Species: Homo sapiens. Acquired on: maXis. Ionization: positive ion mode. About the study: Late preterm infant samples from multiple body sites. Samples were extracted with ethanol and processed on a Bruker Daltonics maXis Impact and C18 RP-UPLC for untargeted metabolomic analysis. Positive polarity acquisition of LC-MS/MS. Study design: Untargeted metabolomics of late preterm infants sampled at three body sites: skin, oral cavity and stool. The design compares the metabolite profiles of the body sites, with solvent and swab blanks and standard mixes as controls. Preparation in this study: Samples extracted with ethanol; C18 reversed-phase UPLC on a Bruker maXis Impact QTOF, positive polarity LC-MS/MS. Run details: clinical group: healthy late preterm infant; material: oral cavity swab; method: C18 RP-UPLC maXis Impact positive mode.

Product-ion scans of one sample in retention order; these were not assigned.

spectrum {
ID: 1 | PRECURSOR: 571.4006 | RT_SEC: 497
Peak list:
mz[97.067]=7
mz[115.077]=97
mz[117.093]=14
mz[157.124]=6
mz[173.119]=11
mz[175.136]=7
mz[255.058]=5
mz[261.113]=50
mz[262.118]=10
mz[311.186]=9
mz[313.205]=9
mz[329.196]=7
mz[337.105]=100
mz[338.114]=10
mz[365.141]=44
mz[366.149]=7
mz[369.224]=10
mz[387.241]=7
mz[445.278]=9
mz[503.321]=7
mz[561.361]=7
mz[569.408]=8
}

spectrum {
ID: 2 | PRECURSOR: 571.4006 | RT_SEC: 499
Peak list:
mz[97.066]=7
mz[115.077]=77
mz[156.096]=5
mz[173.123]=8
mz[233.083]=13
mz[261.112]=43
mz[311.187]=15
mz[329.197]=9
mz[330.196]=6
mz[337.107]=100
mz[338.111]=15
mz[365.142]=35
mz[369.227]=6
mz[383.209]=6
mz[387.237]=13
mz[445.275]=12
mz[485.307]=6
mz[501.317]=6
mz[503.333]=5
mz[505.335]=7
mz[568.374]=5
mz[569.398]=13
}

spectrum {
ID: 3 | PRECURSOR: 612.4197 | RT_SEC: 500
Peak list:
mz[115.076]=2
mz[117.091]=3
mz[131.072]=1
mz[175.135]=4
mz[233.176]=2
mz[313.200]=1
mz[337.110]=3
mz[389.259]=1
mz[609.344]=2
mz[609.401]=3
mz[610.383]=1
mz[612.419]=100
}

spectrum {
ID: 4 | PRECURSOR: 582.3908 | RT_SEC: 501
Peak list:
mz[115.079]=6
mz[162.982]=5
mz[180.991]=22
mz[199.002]=4
mz[207.011]=4
mz[216.989]=4
mz[219.006]=5
mz[235.003]=18
mz[237.055]=4
mz[244.990]=5
mz[261.113]=4
mz[262.997]=43
mz[264.004]=5
mz[267.162]=7
mz[291.066]=4
mz[293.119]=4
mz[319.061]=5
mz[337.106]=13
mz[365.141]=4
mz[449.197]=4
mz[532.351]=4
mz[582.392]=100
}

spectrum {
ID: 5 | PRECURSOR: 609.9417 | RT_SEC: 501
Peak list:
mz[59.052]=16
mz[99.081]=17
mz[117.094]=100
mz[175.133]=91
mz[176.138]=18
mz[180.989]=15
mz[186.130]=16
mz[233.080]=16
mz[233.180]=34
mz[267.162]=31
mz[331.208]=23
mz[337.108]=56
mz[365.138]=21
mz[371.244]=15
mz[447.290]=27
mz[505.333]=23
}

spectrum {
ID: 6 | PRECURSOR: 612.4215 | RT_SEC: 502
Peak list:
mz[115.076]=1
mz[117.093]=2
mz[143.035]=1
mz[157.108]=1
mz[175.135]=2
mz[233.177]=1
mz[259.036]=1
mz[267.159]=1
mz[269.139]=1
mz[313.201]=1
mz[315.097]=1
mz[331.213]=1
mz[389.253]=2
mz[409.125]=1
mz[447.296]=2
mz[506.346]=1
mz[563.384]=1
mz[609.356]=1
mz[609.420]=2
mz[609.916]=1
mz[610.345]=1
mz[612.420]=100
}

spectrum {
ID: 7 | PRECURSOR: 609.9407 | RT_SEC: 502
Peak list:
mz[115.078]=22
mz[117.091]=100
mz[157.106]=13
mz[175.135]=65
mz[180.990]=11
mz[186.125]=17
mz[233.179]=30
mz[255.161]=14
mz[267.160]=22
mz[283.264]=17
mz[291.223]=13
mz[313.200]=18
mz[331.217]=20
mz[337.110]=35
mz[365.138]=13
mz[371.242]=18
mz[389.254]=24
mz[390.259]=11
mz[409.129]=11
mz[447.297]=24
mz[448.299]=13
mz[505.350]=11
}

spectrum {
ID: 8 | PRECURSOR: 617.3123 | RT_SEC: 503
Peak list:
mz[167.069]=7
mz[177.034]=9
mz[179.068]=12
mz[259.037]=8
mz[269.137]=26
mz[315.101]=33
mz[331.095]=8
mz[389.174]=18
mz[393.973]=9
mz[413.987]=8
mz[415.976]=9
mz[455.994]=9
mz[475.997]=14
mz[477.997]=22
mz[515.240]=7
mz[540.012]=56
mz[543.234]=9
mz[558.026]=14
mz[561.250]=10
mz[613.925]=32
mz[614.430]=14
mz[617.311]=100
}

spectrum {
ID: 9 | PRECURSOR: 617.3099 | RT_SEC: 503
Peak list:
mz[179.069]=12
mz[259.038]=14
mz[269.139]=31
mz[275.034]=12
mz[315.099]=23
mz[331.095]=8
mz[331.958]=7
mz[337.105]=12
mz[365.139]=7
mz[389.173]=15
mz[393.974]=14
mz[413.985]=12
mz[455.993]=14
mz[475.996]=14
mz[477.991]=34
mz[540.009]=65
mz[558.020]=19
mz[561.251]=11
mz[613.424]=9
mz[613.925]=48
mz[614.427]=16
mz[617.311]=100
}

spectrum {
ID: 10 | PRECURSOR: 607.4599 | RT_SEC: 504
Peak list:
mz[81.033]=26
mz[115.077]=35
mz[117.093]=100
mz[157.106]=30
mz[157.123]=23
mz[175.135]=90
mz[186.128]=27
mz[233.179]=54
mz[313.204]=25
mz[331.209]=25
mz[337.108]=43
mz[365.139]=65
mz[366.141]=37
mz[367.141]=22
mz[371.243]=22
mz[389.253]=73
mz[399.084]=19
mz[447.296]=65
mz[505.340]=51
mz[563.378]=37
mz[604.443]=38
mz[605.423]=35
}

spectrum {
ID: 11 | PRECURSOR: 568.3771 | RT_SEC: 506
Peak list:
mz[87.046]=7
mz[251.126]=3
mz[261.117]=2
mz[337.108]=6
mz[505.338]=3
mz[545.379]=5
mz[545.871]=4
mz[546.381]=3
mz[566.630]=3
mz[568.374]=100
}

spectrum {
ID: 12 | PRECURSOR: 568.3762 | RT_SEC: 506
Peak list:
mz[87.046]=13
mz[337.108]=10
mz[389.250]=4
mz[447.298]=3
mz[545.370]=11
mz[545.875]=9
mz[566.625]=3
mz[568.375]=100
}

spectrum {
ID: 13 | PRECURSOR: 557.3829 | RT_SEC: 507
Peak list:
mz[87.046]=100
mz[89.062]=19
mz[99.082]=20
mz[115.076]=18
mz[133.085]=50
mz[233.079]=27
mz[337.107]=28
mz[417.251]=21
mz[554.327]=25
mz[554.371]=50
mz[554.874]=26
mz[555.387]=36
}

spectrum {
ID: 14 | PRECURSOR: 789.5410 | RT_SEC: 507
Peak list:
mz[117.092]=2
mz[184.074]=7
mz[233.081]=2
mz[309.286]=5
mz[310.288]=3
mz[337.107]=9
mz[338.116]=3
mz[445.231]=5
mz[475.334]=2
mz[476.320]=2
mz[605.550]=3
mz[691.501]=2
mz[789.539]=100
}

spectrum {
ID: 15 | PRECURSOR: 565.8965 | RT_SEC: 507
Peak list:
mz[87.046]=95
mz[117.093]=62
mz[337.113]=100
mz[447.297]=68
mz[545.870]=61
}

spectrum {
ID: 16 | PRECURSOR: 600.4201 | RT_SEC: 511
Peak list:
mz[97.066]=14
mz[115.077]=100
mz[117.091]=15
mz[156.098]=7
mz[175.133]=11
mz[231.162]=10
mz[233.174]=7
mz[261.113]=19
mz[311.188]=9
mz[315.104]=9
mz[329.197]=8
mz[365.137]=72
mz[366.145]=8
mz[369.227]=8
mz[387.237]=21
mz[389.255]=7
mz[407.059]=8
mz[445.283]=11
mz[446.287]=7
mz[447.297]=8
mz[503.320]=9
mz[561.366]=10
}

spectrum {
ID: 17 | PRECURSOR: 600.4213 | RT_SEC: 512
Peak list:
mz[87.046]=11
mz[97.066]=16
mz[115.077]=100
mz[117.091]=11
mz[173.120]=10
mz[231.164]=10
mz[261.113]=28
mz[311.185]=20
mz[315.098]=11
mz[329.200]=14
mz[337.112]=13
mz[365.138]=71
mz[366.144]=9
mz[369.227]=11
mz[387.238]=20
mz[407.060]=8
mz[427.269]=9
mz[445.279]=22
mz[447.292]=7
mz[503.325]=11
mz[561.367]=11
mz[563.375]=8
}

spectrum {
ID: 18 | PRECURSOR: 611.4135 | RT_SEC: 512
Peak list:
mz[97.067]=1
mz[115.077]=10
mz[117.093]=1
mz[267.162]=2
mz[309.281]=29
mz[310.286]=7
mz[311.180]=1
mz[337.112]=3
mz[369.232]=2
mz[387.236]=2
mz[447.294]=1
mz[505.335]=2
mz[561.372]=2
mz[561.867]=1
mz[608.406]=1
mz[609.341]=3
mz[611.412]=100
}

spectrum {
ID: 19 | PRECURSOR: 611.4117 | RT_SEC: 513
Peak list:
mz[81.034]=2
mz[115.077]=6
mz[267.156]=2
mz[309.282]=14
mz[310.285]=3
mz[337.110]=2
mz[389.250]=1
mz[445.283]=2
mz[505.340]=2
mz[561.368]=3
mz[609.348]=3
mz[611.411]=100
}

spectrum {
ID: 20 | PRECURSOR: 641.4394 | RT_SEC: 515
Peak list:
mz[81.033]=1
mz[117.092]=2
mz[157.104]=1
mz[157.124]=1
mz[175.133]=3
mz[186.125]=1
mz[233.177]=1
mz[261.115]=1
mz[313.203]=1
mz[325.203]=2
mz[331.213]=1
mz[337.106]=3
mz[365.142]=1
mz[371.248]=1
mz[389.257]=3
mz[390.257]=1
mz[429.288]=1
mz[447.303]=1
mz[505.331]=1
mz[621.428]=1
mz[638.427]=1
mz[641.440]=100
}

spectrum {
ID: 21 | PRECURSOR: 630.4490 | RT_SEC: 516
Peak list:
mz[87.045]=10
mz[99.081]=22
mz[115.076]=15
mz[117.092]=100
mz[157.122]=31
mz[175.135]=63
mz[186.126]=10
mz[233.177]=36
mz[261.111]=10
mz[313.200]=25
mz[331.215]=12
mz[371.239]=11
mz[389.252]=46
mz[390.255]=15
mz[429.283]=15
mz[447.294]=49
mz[448.301]=11
mz[487.325]=12
mz[505.337]=56
mz[545.368]=11
mz[563.381]=41
mz[621.419]=30
}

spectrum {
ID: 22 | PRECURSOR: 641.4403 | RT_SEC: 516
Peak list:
mz[115.076]=1
mz[117.092]=4
mz[157.106]=1
mz[175.135]=3
mz[186.125]=2
mz[233.177]=2
mz[313.205]=1
mz[325.202]=1
mz[331.214]=1
mz[337.109]=1
mz[371.245]=1
mz[389.254]=3
mz[390.263]=1
mz[429.282]=1
mz[447.296]=2
mz[505.340]=2
mz[563.382]=1
mz[564.383]=1
mz[621.421]=2
mz[622.429]=1
mz[638.435]=1
mz[641.440]=100
}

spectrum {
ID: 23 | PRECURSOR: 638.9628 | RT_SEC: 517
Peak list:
mz[81.034]=13
mz[115.075]=14
mz[117.093]=100
mz[175.135]=88
mz[186.127]=30
mz[233.175]=46
mz[313.201]=23
mz[314.201]=13
mz[325.202]=25
mz[331.208]=29
mz[337.106]=27
mz[371.241]=17
mz[389.253]=62
mz[429.282]=14
mz[445.283]=12
mz[447.297]=55
mz[505.341]=46
mz[506.341]=23
mz[563.387]=42
mz[564.385]=23
mz[621.425]=31
mz[622.428]=14
}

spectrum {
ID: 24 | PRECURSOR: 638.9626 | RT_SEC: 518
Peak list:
mz[99.083]=15
mz[115.077]=9
mz[117.093]=100
mz[157.108]=18
mz[175.135]=43
mz[186.125]=18
mz[233.179]=36
mz[255.158]=14
mz[291.218]=9
mz[313.199]=32
mz[325.195]=15
mz[331.209]=19
mz[337.107]=19
mz[371.246]=12
mz[389.253]=42
mz[447.292]=40
mz[448.304]=16
mz[505.336]=42
mz[506.346]=10
mz[561.373]=12
mz[563.379]=35
mz[621.427]=39
}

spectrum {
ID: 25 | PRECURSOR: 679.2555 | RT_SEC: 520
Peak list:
mz[337.107]=47
mz[338.111]=10
mz[365.138]=100
mz[366.143]=24
mz[367.146]=2
mz[677.451]=2
}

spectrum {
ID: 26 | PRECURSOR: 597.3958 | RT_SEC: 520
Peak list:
mz[87.043]=2
mz[115.079]=4
mz[337.106]=4
mz[447.296]=3
mz[448.962]=3
mz[574.392]=7
mz[574.901]=5
mz[595.362]=4
mz[597.394]=100
}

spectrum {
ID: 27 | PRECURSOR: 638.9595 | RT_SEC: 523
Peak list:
mz[115.076]=100
mz[117.091]=22
mz[157.124]=28
mz[173.118]=18
mz[175.134]=10
mz[233.081]=12
mz[291.216]=11
mz[311.186]=18
mz[313.202]=17
mz[325.197]=33
mz[337.106]=53
mz[387.242]=14
mz[389.253]=16
mz[445.283]=14
mz[447.295]=14
mz[503.313]=14
mz[505.335]=13
mz[561.365]=10
mz[563.379]=14
mz[564.385]=10
mz[590.383]=12
mz[621.425]=13
}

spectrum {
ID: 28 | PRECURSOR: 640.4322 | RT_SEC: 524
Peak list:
mz[97.066]=2
mz[99.081]=1
mz[115.077]=10
mz[117.091]=3
mz[157.122]=1
mz[173.122]=2
mz[175.133]=1
mz[185.114]=1
mz[231.158]=1
mz[311.187]=2
mz[325.196]=2
mz[337.106]=4
mz[387.240]=2
mz[389.258]=2
mz[447.289]=2
mz[505.333]=2
mz[563.391]=1
mz[621.419]=2
mz[637.403]=1
mz[640.432]=100
}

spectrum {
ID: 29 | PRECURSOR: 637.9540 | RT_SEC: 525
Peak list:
mz[115.077]=100
mz[117.094]=32
mz[185.119]=18
mz[231.161]=11
mz[233.080]=13
mz[233.175]=13
mz[283.265]=10
mz[311.186]=18
mz[325.200]=23
mz[337.109]=77
mz[338.107]=22
mz[365.134]=17
mz[387.237]=19
mz[389.251]=15
mz[445.279]=11
mz[447.291]=18
mz[505.338]=15
mz[561.372]=12
mz[563.380]=21
mz[619.405]=13
mz[621.412]=14
mz[634.933]=15
}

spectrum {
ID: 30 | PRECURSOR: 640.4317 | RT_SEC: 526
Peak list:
mz[115.078]=6
mz[117.093]=4
mz[311.186]=3
mz[325.205]=5
mz[337.108]=6
mz[338.111]=2
mz[387.239]=3
mz[389.265]=2
mz[447.299]=2
mz[505.335]=3
mz[563.379]=2
mz[564.374]=2
mz[621.426]=3
mz[640.434]=100
}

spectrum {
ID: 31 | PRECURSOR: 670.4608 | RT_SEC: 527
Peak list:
mz[99.080]=1
mz[117.093]=2
mz[157.105]=2
mz[175.135]=2
mz[186.126]=1
mz[233.176]=1
mz[313.201]=1
mz[314.207]=1
mz[331.205]=1
mz[337.106]=2
mz[365.140]=1
mz[371.246]=1
mz[389.254]=2
mz[447.301]=2
mz[505.330]=1
mz[506.340]=1
mz[563.388]=2
mz[603.411]=1
mz[621.421]=2
mz[670.462]=100
}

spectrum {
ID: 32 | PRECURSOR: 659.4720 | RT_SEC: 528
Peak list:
mz[87.047]=13
mz[99.082]=11
mz[115.076]=14
mz[117.092]=100
mz[118.096]=11
mz[157.107]=12
mz[157.124]=14
mz[175.134]=59
mz[176.141]=10
mz[186.127]=10
mz[233.177]=48
mz[291.220]=11
mz[313.199]=21
mz[331.215]=13
mz[337.108]=14
mz[389.254]=34
mz[447.296]=46
mz[448.298]=10
mz[505.339]=44
mz[563.380]=23
mz[564.379]=11
mz[621.422]=27
}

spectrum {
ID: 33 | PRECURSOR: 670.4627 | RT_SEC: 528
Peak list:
mz[81.032]=1
mz[117.094]=3
mz[157.107]=1
mz[157.123]=1
mz[175.135]=3
mz[186.124]=2
mz[233.179]=1
mz[291.219]=1
mz[313.202]=1
mz[331.208]=1
mz[337.109]=1
mz[371.245]=1
mz[389.253]=2
mz[390.257]=1
mz[447.299]=4
mz[505.342]=2
mz[506.335]=1
mz[563.386]=1
mz[564.384]=1
mz[621.424]=2
mz[622.433]=1
mz[670.463]=100
}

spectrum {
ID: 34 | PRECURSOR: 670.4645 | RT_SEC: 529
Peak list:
mz[99.082]=1
mz[117.093]=3
mz[157.106]=1
mz[157.124]=1
mz[175.137]=2
mz[186.127]=1
mz[233.177]=2
mz[291.225]=1
mz[313.202]=1
mz[331.213]=2
mz[371.249]=1
mz[389.256]=2
mz[447.299]=4
mz[448.297]=1
mz[505.341]=3
mz[506.340]=1
mz[545.375]=1
mz[563.381]=2
mz[564.382]=1
mz[621.425]=2
mz[667.465]=1
mz[670.465]=100
}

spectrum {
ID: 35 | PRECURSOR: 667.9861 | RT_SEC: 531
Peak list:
mz[99.082]=15
mz[115.077]=22
mz[117.093]=100
mz[157.105]=17
mz[157.125]=23
mz[175.136]=66
mz[186.128]=36
mz[215.152]=12
mz[233.178]=36
mz[291.219]=11
mz[313.206]=28
mz[331.211]=25
mz[337.111]=12
mz[389.255]=54
mz[447.298]=60
mz[448.302]=17
mz[505.339]=48
mz[506.348]=16
mz[563.382]=51
mz[564.384]=17
mz[621.424]=24
mz[622.428]=19
}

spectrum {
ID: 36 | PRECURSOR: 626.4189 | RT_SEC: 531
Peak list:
mz[87.045]=6
mz[115.078]=2
mz[117.091]=3
mz[261.112]=2
mz[337.110]=3
mz[389.252]=2
mz[415.976]=2
mz[447.298]=2
mz[476.993]=2
mz[505.338]=2
mz[541.010]=7
mz[559.028]=2
mz[560.038]=1
mz[563.388]=2
mz[603.414]=6
mz[603.914]=7
mz[604.422]=1
mz[621.420]=2
mz[622.033]=2
mz[623.039]=59
mz[624.041]=16
mz[626.419]=100
}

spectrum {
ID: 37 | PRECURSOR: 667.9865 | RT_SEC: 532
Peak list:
mz[99.082]=32
mz[115.078]=58
mz[117.093]=100
mz[157.105]=31
mz[157.123]=28
mz[175.135]=76
mz[186.126]=57
mz[233.178]=43
mz[313.204]=38
mz[331.212]=39
mz[337.109]=31
mz[371.245]=31
mz[389.254]=82
mz[445.286]=25
mz[447.295]=80
mz[448.304]=22
mz[503.326]=22
mz[505.339]=81
mz[563.380]=59
mz[564.380]=23
mz[621.424]=81
mz[622.425]=25
}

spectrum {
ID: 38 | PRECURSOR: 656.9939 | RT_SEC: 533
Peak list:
mz[99.081]=28
mz[108.088]=23
mz[115.077]=73
mz[117.093]=100
mz[157.105]=19
mz[157.124]=28
mz[175.135]=69
mz[233.179]=37
mz[313.200]=29
mz[331.216]=25
mz[337.107]=25
mz[338.114]=33
mz[339.114]=17
mz[371.241]=20
mz[387.245]=18
mz[389.256]=62
mz[447.298]=78
mz[505.339]=66
mz[561.367]=18
mz[563.384]=56
mz[564.382]=15
mz[621.426]=44
}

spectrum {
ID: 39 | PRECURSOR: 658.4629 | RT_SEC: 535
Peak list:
mz[97.067]=15
mz[99.082]=8
mz[115.076]=100
mz[117.092]=26
mz[157.126]=10
mz[173.120]=15
mz[175.137]=16
mz[185.118]=9
mz[311.184]=13
mz[313.200]=8
mz[329.195]=9
mz[337.107]=8
mz[369.225]=9
mz[387.239]=17
mz[389.254]=20
mz[445.280]=29
mz[447.294]=11
mz[503.324]=11
mz[505.336]=15
mz[561.365]=13
mz[563.380]=9
mz[621.430]=8
}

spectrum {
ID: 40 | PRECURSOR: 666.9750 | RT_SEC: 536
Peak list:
mz[115.077]=100
mz[117.093]=33
mz[156.097]=12
mz[157.126]=13
mz[175.134]=20
mz[185.118]=22
mz[233.176]=11
mz[311.188]=10
mz[337.105]=26
mz[365.141]=13
mz[387.241]=16
mz[389.250]=22
mz[445.276]=23
mz[447.297]=30
mz[503.327]=12
mz[505.336]=17
mz[563.386]=20
mz[619.401]=10
mz[621.420]=16
mz[663.433]=17
mz[663.464]=18
mz[664.461]=12
}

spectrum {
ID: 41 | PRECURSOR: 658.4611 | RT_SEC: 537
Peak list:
mz[81.033]=9
mz[97.066]=14
mz[115.077]=100
mz[117.095]=9
mz[157.123]=8
mz[173.119]=11
mz[175.134]=11
mz[185.118]=9
mz[311.185]=15
mz[329.191]=12
mz[337.108]=8
mz[369.228]=9
mz[387.238]=20
mz[389.255]=10
mz[445.280]=25
mz[503.323]=22
mz[505.336]=11
mz[561.365]=11
mz[563.374]=9
mz[655.440]=30
mz[655.936]=27
mz[656.440]=10
}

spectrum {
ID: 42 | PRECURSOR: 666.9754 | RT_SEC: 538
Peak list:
mz[115.077]=100
mz[116.080]=16
mz[117.091]=45
mz[157.104]=29
mz[175.133]=22
mz[185.118]=30
mz[311.186]=27
mz[337.110]=68
mz[365.137]=23
mz[387.237]=35
mz[389.259]=26
mz[445.278]=28
mz[447.296]=23
mz[505.347]=25
mz[506.340]=16
mz[561.359]=16
mz[563.377]=24
mz[621.416]=30
mz[622.414]=20
mz[663.449]=41
mz[663.951]=17
mz[664.473]=20
}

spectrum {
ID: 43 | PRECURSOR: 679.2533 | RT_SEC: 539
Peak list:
mz[117.092]=3
mz[175.133]=2
mz[337.106]=48
mz[338.109]=11
mz[365.138]=100
mz[366.141]=21
mz[367.144]=4
}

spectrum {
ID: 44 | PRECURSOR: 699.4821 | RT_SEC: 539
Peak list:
mz[87.046]=1
mz[99.082]=2
mz[115.078]=1
mz[117.091]=4
mz[157.104]=1
mz[157.125]=2
mz[175.134]=4
mz[186.124]=2
mz[233.176]=3
mz[291.218]=1
mz[313.202]=1
mz[331.214]=1
mz[337.105]=2
mz[389.255]=4
mz[390.255]=1
mz[447.296]=4
mz[505.338]=3
mz[563.380]=3
mz[564.382]=1
mz[621.412]=2
mz[679.466]=1
mz[699.481]=100
}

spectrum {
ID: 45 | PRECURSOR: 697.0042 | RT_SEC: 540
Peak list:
mz[99.080]=17
mz[115.075]=29
mz[117.092]=100
mz[157.106]=38
mz[175.134]=68
mz[186.126]=35
mz[187.098]=15
mz[215.149]=15
mz[233.177]=58
mz[313.200]=30
mz[331.210]=23
mz[337.102]=24
mz[372.251]=13
mz[389.253]=55
mz[447.294]=62
mz[505.334]=53
mz[506.346]=15
mz[563.377]=47
mz[564.379]=13
mz[621.420]=33
mz[679.460]=19
mz[680.466]=13
}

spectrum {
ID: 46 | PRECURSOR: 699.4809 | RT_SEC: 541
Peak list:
mz[99.081]=1
mz[117.091]=5
mz[157.105]=1
mz[157.124]=1
mz[175.135]=3
mz[184.076]=1
mz[186.126]=2
mz[215.146]=1
mz[233.177]=2
mz[291.220]=1
mz[313.200]=2
mz[331.207]=1
mz[371.240]=1
mz[389.254]=3
mz[390.258]=1
mz[447.295]=3
mz[505.335]=3
mz[563.380]=2
mz[564.380]=1
mz[621.422]=3
mz[679.463]=2
mz[699.482]=100
}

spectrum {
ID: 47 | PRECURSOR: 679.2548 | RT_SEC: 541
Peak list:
mz[87.046]=4
mz[99.081]=2
mz[108.087]=6
mz[115.076]=3
mz[117.092]=8
mz[157.122]=4
mz[175.134]=4
mz[233.175]=3
mz[337.107]=51
mz[338.109]=11
mz[365.138]=100
mz[366.141]=23
mz[367.146]=3
}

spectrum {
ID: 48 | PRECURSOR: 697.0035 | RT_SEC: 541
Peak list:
mz[99.081]=21
mz[115.076]=26
mz[117.092]=100
mz[157.105]=37
mz[175.134]=94
mz[186.125]=42
mz[233.177]=60
mz[291.216]=18
mz[313.200]=23
mz[331.213]=38
mz[371.246]=18
mz[389.254]=65
mz[390.259]=18
mz[447.295]=63
mz[505.337]=69
mz[506.342]=16
mz[563.379]=49
mz[564.385]=19
mz[621.421]=54
mz[622.425]=19
mz[679.460]=35
mz[680.467]=16
}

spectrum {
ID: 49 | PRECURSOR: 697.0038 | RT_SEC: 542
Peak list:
mz[99.081]=19
mz[117.092]=100
mz[157.104]=52
mz[157.122]=31
mz[175.135]=75
mz[186.127]=50
mz[215.149]=20
mz[233.176]=53
mz[313.201]=34
mz[331.212]=26
mz[389.254]=74
mz[390.260]=20
mz[447.294]=78
mz[448.298]=20
mz[505.336]=74
mz[506.341]=22
mz[563.379]=49
mz[564.384]=18
mz[621.424]=44
mz[622.429]=22
mz[679.463]=43
mz[680.462]=18
}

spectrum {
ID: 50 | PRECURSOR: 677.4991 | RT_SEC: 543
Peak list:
mz[87.045]=7
mz[99.081]=4
mz[108.087]=8
mz[115.077]=4
mz[117.092]=10
mz[137.108]=4
mz[157.124]=6
mz[175.134]=9
mz[233.178]=4
mz[337.107]=52
mz[338.110]=9
mz[365.138]=100
mz[366.142]=21
}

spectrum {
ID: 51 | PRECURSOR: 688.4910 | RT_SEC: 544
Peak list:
mz[99.082]=25
mz[108.087]=18
mz[115.077]=37
mz[117.092]=100
mz[157.107]=23
mz[157.122]=28
mz[175.134]=80
mz[186.126]=21
mz[233.177]=41
mz[313.202]=34
mz[331.211]=40
mz[371.240]=19
mz[389.254]=74
mz[390.254]=17
mz[447.295]=80
mz[448.296]=22
mz[505.338]=68
mz[506.341]=18
mz[563.379]=55
mz[621.421]=50
mz[679.460]=40
mz[680.467]=17
}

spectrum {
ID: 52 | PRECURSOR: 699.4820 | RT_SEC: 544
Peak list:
mz[99.081]=1
mz[115.077]=1
mz[117.092]=4
mz[157.105]=2
mz[175.134]=3
mz[184.075]=1
mz[186.126]=2
mz[233.176]=1
mz[255.161]=1
mz[313.202]=1
mz[331.210]=2
mz[389.255]=4
mz[447.295]=4
mz[448.297]=1
mz[505.336]=3
mz[506.343]=1
mz[563.378]=3
mz[564.382]=1
mz[621.423]=2
mz[622.424]=1
mz[679.462]=2
mz[699.481]=100
}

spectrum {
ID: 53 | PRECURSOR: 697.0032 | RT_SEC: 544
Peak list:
mz[81.032]=18
mz[99.082]=15
mz[115.076]=39
mz[117.092]=100
mz[157.104]=27
mz[157.122]=21
mz[175.135]=76
mz[186.126]=38
mz[233.176]=41
mz[313.203]=29
mz[331.210]=25
mz[371.242]=21
mz[389.253]=62
mz[447.295]=79
mz[448.299]=19
mz[505.337]=67
mz[506.338]=22
mz[563.380]=61
mz[621.422]=59
mz[622.425]=16
mz[679.462]=44
mz[680.467]=21
}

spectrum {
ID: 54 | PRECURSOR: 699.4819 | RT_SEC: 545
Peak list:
mz[99.082]=1
mz[115.078]=2
mz[117.092]=5
mz[157.104]=1
mz[157.122]=2
mz[175.134]=3
mz[184.075]=1
mz[186.125]=1
mz[233.178]=1
mz[313.199]=1
mz[331.212]=2
mz[389.255]=3
mz[447.296]=4
mz[503.324]=1
mz[505.337]=4
mz[506.342]=1
mz[563.380]=3
mz[564.383]=1
mz[621.419]=3
mz[622.426]=1
mz[679.464]=2
mz[699.482]=100
}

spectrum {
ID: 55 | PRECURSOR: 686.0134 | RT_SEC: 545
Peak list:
mz[87.045]=17
mz[99.081]=17
mz[108.086]=16
mz[115.077]=100
mz[117.092]=77
mz[157.108]=16
mz[157.124]=25
mz[175.133]=54
mz[233.176]=20
mz[313.202]=20
mz[331.212]=26
mz[387.240]=18
mz[389.252]=53
mz[429.284]=16
mz[445.276]=20
mz[447.295]=66
mz[503.321]=17
mz[505.337]=48
mz[561.362]=16
mz[563.382]=36
mz[621.421]=36
mz[679.461]=30
}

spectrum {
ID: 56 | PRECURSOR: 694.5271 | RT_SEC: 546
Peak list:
mz[99.081]=27
mz[115.076]=60
mz[117.092]=90
mz[157.105]=37
mz[157.124]=24
mz[175.136]=58
mz[186.126]=36
mz[233.176]=30
mz[313.201]=19
mz[331.211]=33
mz[371.247]=18
mz[387.237]=21
mz[389.255]=54
mz[390.257]=20
mz[447.297]=79
mz[448.303]=23
mz[505.337]=100
mz[563.377]=47
mz[619.403]=19
mz[621.420]=35
mz[679.462]=41
mz[691.449]=32
}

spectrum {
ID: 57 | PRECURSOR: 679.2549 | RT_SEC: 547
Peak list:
mz[87.045]=2
mz[108.087]=4
mz[115.077]=4
mz[117.092]=4
mz[157.123]=2
mz[175.134]=4
mz[337.108]=48
mz[338.111]=9
mz[365.139]=100
mz[366.141]=24
mz[367.144]=3
mz[677.453]=8
}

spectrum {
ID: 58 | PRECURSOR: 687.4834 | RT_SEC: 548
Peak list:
mz[97.066]=12
mz[99.082]=13
mz[115.077]=100
mz[117.092]=26
mz[157.122]=11
mz[173.117]=14
mz[175.133]=15
mz[185.119]=13
mz[311.185]=21
mz[329.198]=14
mz[337.105]=11
mz[387.236]=30
mz[445.280]=19
mz[447.296]=12
mz[503.325]=18
mz[505.339]=11
mz[561.360]=12
mz[563.383]=11
mz[684.458]=48
mz[684.960]=39
mz[685.461]=17
mz[685.967]=9
}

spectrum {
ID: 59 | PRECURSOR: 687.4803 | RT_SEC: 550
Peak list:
mz[99.081]=5
mz[115.076]=25
mz[117.092]=8
mz[157.123]=4
mz[173.118]=3
mz[233.175]=4
mz[311.185]=4
mz[329.193]=4
mz[337.106]=6
mz[387.237]=7
mz[445.281]=5
mz[447.289]=3
mz[503.321]=4
mz[505.330]=3
mz[563.382]=3
mz[619.401]=4
mz[661.448]=3
mz[679.455]=4
mz[684.455]=100
mz[684.954]=68
mz[685.456]=32
mz[685.958]=14
}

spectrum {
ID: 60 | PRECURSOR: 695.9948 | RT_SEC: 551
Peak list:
mz[97.066]=35
mz[99.081]=30
mz[101.096]=23
mz[115.076]=100
mz[117.091]=49
mz[157.125]=29
mz[173.121]=26
mz[233.176]=36
mz[313.200]=34
mz[331.217]=28
mz[337.106]=71
mz[365.135]=37
mz[387.235]=31
mz[389.246]=43
mz[445.275]=59
mz[447.294]=41
mz[505.334]=60
mz[621.426]=35
mz[679.466]=32
mz[692.471]=23
mz[693.462]=22
mz[694.446]=21
}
